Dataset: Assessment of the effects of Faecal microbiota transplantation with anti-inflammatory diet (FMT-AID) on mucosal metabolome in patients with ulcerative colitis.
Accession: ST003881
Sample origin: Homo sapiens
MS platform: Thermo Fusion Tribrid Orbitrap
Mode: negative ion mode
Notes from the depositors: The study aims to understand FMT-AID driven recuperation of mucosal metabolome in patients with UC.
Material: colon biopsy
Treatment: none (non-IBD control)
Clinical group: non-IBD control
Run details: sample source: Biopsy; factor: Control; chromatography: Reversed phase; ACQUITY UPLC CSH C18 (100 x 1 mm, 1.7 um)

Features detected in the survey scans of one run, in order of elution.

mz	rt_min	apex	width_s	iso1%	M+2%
173.1186	9.20	8.5e4	9	-	-
271.1560	9.20	7.3e4	7	-	-
294.9545	9.20	6.7e4	30	-	-
347.2452	9.20	6.6e4	7	-	-
166.9988	9.20	6.1e4	143	-	-
325.1669	9.20	5.9e4	12	-	-
197.0208	9.20	5.0e4	14	-	-
405.2063	9.20	4.2e4	9	-	-
539.2521	9.20	4.0e4	10	-	-
169.0874	9.20	3.2e4	40	-	-
267.0885	9.20	3.1e4	12	-	-
373.2609	9.20	2.5e4	9	-	-
449.2774	9.20	2.4e4	9	-	-
182.0225	9.20	2.3e4	9	-	-
441.9503	9.20	1.9e4	7	-	-
90.9337	9.20	1.9e4	17	-	-
225.0331	9.20	1.8e4	12	-	-
255.0734	9.20	1.7e4	7	-	-
152.0118	9.20	1.7e4	12	-	-
383.2090	9.20	1.5e4	26	-	-
285.1719	9.20	1.4e4	40	-	-
289.0698	9.23	3.1e5	14	12	-
253.1454	9.23	2.8e5	16	13	-
192.9291	9.23	1.8e5	205	-	-
371.2452	9.23	1.7e5	7	-	-
225.1502	9.23	1.2e5	7	-	-
146.9237	9.23	1.2e5	19	-	-
189.9321	9.23	8.2e4	24	-	-
199.1344	9.23	8.0e4	9	-	-
316.2139	9.23	7.9e4	9	-	-
228.9642	9.23	6.4e4	21	-	-
194.9248	9.23	6.2e4	106	-	-
148.9191	9.23	4.9e4	16	-	-
237.1142	9.23	4.5e4	7	-	-
197.0436	9.23	3.4e4	16	-	-
226.9885	9.23	2.9e4	10	-	-
257.9199	9.23	2.9e4	23	-	-
433.1567	9.23	2.4e4	10	-	-
142.9965	9.23	2.1e4	17	-	-
144.9996	9.23	1.9e4	30	-	-
237.0750	9.23	1.7e4	9	-	-
259.1923	9.23	1.5e4	9	-	-
277.1455	9.23	1.5e4	33	-	-
154.9965	9.23	1.5e4	17	-	-
243.1611	9.23	1.4e4	33	-	-
157.0122	9.26	2.6e5	21	-	-
272.1877	9.26	1.5e5	10	14	-
241.1453	9.26	1.1e5	10	-	-
415.2716	9.26	5.4e4	9	-	-
112.9874	9.26	4.7e4	10	-	-
309.1329	9.26	3.4e4	10	-	-
148.9393	9.26	3.4e4	89	-	-
277.1237	9.26	2.0e4	12	-	-
297.1718	9.26	2.0e4	44	-	-
291.1612	9.26	1.7e4	7	-	-
201.0385	9.26	1.3e4	10	-	-
249.1142	9.29	1.4e5	9	-	-
251.1297	9.29	1.4e5	9	13	-
437.2175	9.29	1.0e5	12	23	-
399.2041	9.29	9.6e4	7	-	-
435.2017	9.29	8.5e4	7	-	-
255.1220	9.29	6.8e4	7	-	-
221.1190	9.29	3.7e4	9	-	-
257.1767	9.29	2.9e4	10	-	-
302.1984	9.29	2.8e4	9	-	-
345.2297	9.29	2.5e4	17	-	-
315.1362	9.29	2.4e4	14	-	-
259.1560	9.29	2.3e4	19	-	-
201.1501	9.29	2.0e4	9	-	-
415.2355	9.32	8.3e4	7	-	-
431.2305	9.32	7.8e4	7	-	-
411.2406	9.32	6.9e4	12	20	-
112.9878	9.32	4.7e4	10	-	-
451.2334	9.32	4.7e4	14	27	-
527.2522	9.32	4.4e4	17	-	-
279.1240	9.32	3.5e4	12	-	-
112.9884	9.32	1.9e4	16	-	-
299.1875	9.32	1.7e4	35	-	-
395.2074	9.32	1.4e4	10	-	-
102.9490	9.34	2.9e5	12	-	-
138.9072	9.34	2.3e5	12	-	-
304.9102	9.34	2.0e5	9	-	-
175.8919	9.34	1.8e5	9	-	-
103.9205	9.34	1.6e5	12	-	-
122.8945	9.34	1.5e5	10	-	-
92.9202	9.34	1.4e5	9	-	-
286.2035	9.34	1.3e5	7	-	-
272.9601	9.34	1.1e5	7	-	-
188.9337	9.34	1.0e5	14	-	-
130.9839	9.34	9.6e4	23	-	-
159.9797	9.34	9.5e4	23	-	-
336.8602	9.34	8.8e4	9	-	-
168.8760	9.34	8.8e4	12	-	-
188.9498	9.34	7.7e4	10	-	-
178.9048	9.34	7.2e4	10	-	-
104.9283	9.34	6.2e4	12	-	-
144.9436	9.34	5.8e4	14	-	-
276.0188	9.34	4.6e4	7	-	-
196.0232	9.34	4.1e4	19	-	-
145.9420	9.34	4.0e4	24	-	-
233.9714	9.34	4.0e4	9	-	-
191.9295	9.34	3.8e4	12	-	-
262.0031	9.34	3.4e4	10	-	-
219.9558	9.34	3.4e4	10	-	-
179.9032	9.34	2.1e4	12	-	-
114.9894	9.34	2.0e4	33	-	-
394.2335	9.34	2.0e4	16	-	-
301.1668	9.34	1.5e4	10	-	-
195.0516	9.34	1.4e4	24	-	-
270.9932	9.34	1.3e4	12	-	-
173.8948	9.37	2.9e5	10	-	-
660.1712	9.37	2.7e5	10	36	8
187.8616	9.37	2.2e5	12	-	-
239.0934	9.37	1.7e5	7	-	-
174.8654	9.37	1.6e5	9	-	-
141.8685	9.37	1.6e5	10	-	-
383.2458	9.37	1.3e5	16	21	-
189.8587	9.37	1.3e5	10	-	-
158.8472	9.37	1.1e5	10	-	-
143.8655	9.37	9.1e4	9	-	-
130.8755	9.37	8.7e4	10	-	-
178.9209	9.37	7.3e4	10	-	-
321.1333	9.37	7.0e4	7	-	-
179.1082	9.37	6.9e4	7	-	-
322.8810	9.37	5.6e4	9	-	-
646.1919	9.37	4.5e4	9	-	-
409.2252	9.37	4.5e4	7	-	-
297.0840	9.37	3.8e4	14	-	-
177.0926	9.37	3.8e4	9	-	-
199.8875	9.37	3.1e4	9	-	-
244.0664	9.37	2.9e4	14	-	-
279.0401	9.37	2.7e4	19	-	-
386.8428	9.37	2.5e4	14	-	-
166.0149	9.37	1.8e4	35	-	-
266.0892	9.37	1.8e4	30	-	-
397.2226	9.40	1.7e5	10	17	-
436.1974	9.40	1.6e5	5	-	-
441.1159	9.40	1.2e5	7	-	-
233.1192	9.40	9.8e4	10	-	-
209.0826	9.40	7.2e4	7	-	-
327.2193	9.40	4.9e4	28	-	-
189.1291	9.40	4.6e4	9	-	-
463.2337	9.40	4.4e4	5	-	-
461.2179	9.40	1.9e4	12	-	-
191.8557	9.40	1.7e4	7	-	-
205.8403	9.40	1.5e4	7	-	-
173.1188	9.43	1.4e5	9	-	-
197.8086	9.43	8.6e4	19	-	-
335.2246	9.43	8.3e4	9	-	-
174.0025	9.43	5.0e4	14	-	-
453.1608	9.43	3.8e4	7	-	-
389.2120	9.43	3.2e4	7	-	-
197.9638	9.43	3.1e4	10	-	-
238.0731	9.43	2.5e4	12	-	-
416.2314	9.43	2.1e4	9	-	-
231.0648	9.43	2.0e4	11	-	-
257.8202	9.43	2.0e4	14	-	-
209.1189	9.43	1.5e4	12	-	-
132.8681	9.46	1.4e5	25	-	-
393.2301	9.46	8.3e4	19	-	-
267.1615	9.46	7.3e4	11	-	-
195.8115	9.46	6.6e4	19	-	-
267.1151	9.46	6.5e4	7	-	-
134.8663	9.46	4.0e4	25	-	-
329.1983	9.46	3.6e4	21	-	-
239.0605	9.46	3.3e4	21	-	-
255.8231	9.46	1.9e4	14	-	-
195.1032	9.46	1.7e4	16	-	-
116.0718	9.46	1.6e4	253	-	-
207.8375	9.46	1.4e4	10	-	-
420.2699	9.49	2.5e5	5	-	-
227.0490	9.49	2.5e5	7	-	-
124.0077	9.49	1.4e5	17	-	-
152.0027	9.49	1.3e5	16	-	-
420.2297	9.49	1.1e5	5	-	-
134.8652	9.49	8.8e4	23	-	-
462.2638	9.49	7.5e4	7	-	-
241.1455	9.49	7.4e4	11	-	-
355.2509	9.49	7.0e4	7	-	-
394.8925	9.49	7.0e4	12	-	-
459.2640	9.49	6.7e4	9	-	-
223.1349	9.49	4.6e4	9	-	-
136.8635	9.49	4.0e4	25	-	-
135.0302	9.49	3.4e4	37	-	-
353.1985	9.49	2.9e4	17	-	-
451.2466	9.49	2.4e4	12	-	-
146.9663	9.52	2.3e5	21	-	-
187.1346	9.52	2.1e5	7	-	-
785.4786	9.52	1.6e5	7	-	-
492.1834	9.52	1.5e5	7	-	-
252.0889	9.52	1.3e5	5	-	-
105.0630	9.52	1.0e5	7	-	-
191.1084	9.52	8.9e4	9	-	-
185.1189	9.52	7.6e4	9	-	-
488.2399	9.52	7.5e4	16	31	-
504.2048	9.52	6.6e4	11	-	-
509.3020	9.52	6.0e4	9	-	-
316.9494	9.52	5.9e4	16	-	-
269.1407	9.52	5.8e4	16	-	-
450.2644	9.52	5.4e4	7	-	-
